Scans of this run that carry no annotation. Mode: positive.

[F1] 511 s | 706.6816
59.0623 16
59.0872 1
184.0741 1
409.3337 3
411.3483 1
489.4034 1
517.4245 1
573.4719 1
630.6014 1
630.6254 1
647.5521 1
648.6031 1
704.4407 1
706.6808 100

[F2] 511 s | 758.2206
147.0658 2
149.0439 1
184.0735 2
207.0328 2
221.0837 5
266.9982 1
281.0511 21
295.1035 1
299.0610 3
326.9656 2
341.0176 10
355.0690 8
359.0265 1
415.0370 8
429.0888 13
475.0044 1
503.1067 18
758.2191 100

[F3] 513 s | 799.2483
59.0628 10
149.0238 1
184.0731 4
391.2776 1
391.2927 1
392.2928 1
799.2436 100

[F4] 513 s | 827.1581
124.9987 4
184.0732 70
185.0794 2
186.0737 2
264.2655 8
493.3894 8
512.3592 3
612.6052 3
646.6487 13
797.6336 6
808.6714 5
808.6982 7
809.6915 7
827.1629 100

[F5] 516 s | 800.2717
59.0627 68
124.9977 3
149.0235 7
184.0738 100
185.0791 4
391.2728 4
392.2862 6
762.5908 4
797.6526 4

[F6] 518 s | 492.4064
60.0820 5
102.1284 100
251.0476 12
307.1120 15
363.1682 44
419.2386 22
462.3252 18
475.2717 7
475.2995 21
475.3199 5
492.4117 13

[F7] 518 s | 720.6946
59.0628 12
135.1151 1
184.0709 15
205.0814 3
273.2588 2
313.1303 3
313.1387 2
369.3503 23
404.3166 7
579.5324 37
579.5579 3
720.6934 100

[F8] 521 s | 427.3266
83.0848 3
93.0733 2
162.9427 18
166.0648 3
185.1179 5
262.9871 6
264.2746 14
418.3217 40
427.3263 100

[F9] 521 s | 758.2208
147.0644 1
149.0450 1
184.0732 6
207.0300 1
221.0843 4
267.0025 1
280.1615 1
281.0504 17
295.1019 1
299.0612 2
326.9656 2
341.0182 8
355.0677 6
400.9831 1
415.0369 6
429.0895 10
503.1070 14
563.0764 1
741.1945 1
755.8375 1
758.2191 100

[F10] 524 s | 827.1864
184.0734 74
185.0775 5
653.6038 4
654.6168 14
655.6193 13
767.6202 4
778.6094 32
779.5819 4
779.6193 13
797.6296 6
815.6989 100
816.7009 79
821.6798 4
827.1783 68

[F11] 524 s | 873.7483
184.0728 20
786.6024 6
814.5776 3
815.6977 100

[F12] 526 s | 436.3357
71.0869 13
85.0998 3
119.0459 7
127.1495 5
149.0231 73
167.0335 20
256.9651 9
279.1753 9
391.2806 43
419.2892 12
419.3059 19
436.3415 100

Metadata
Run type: pooled QC
Method: positive mode
Title: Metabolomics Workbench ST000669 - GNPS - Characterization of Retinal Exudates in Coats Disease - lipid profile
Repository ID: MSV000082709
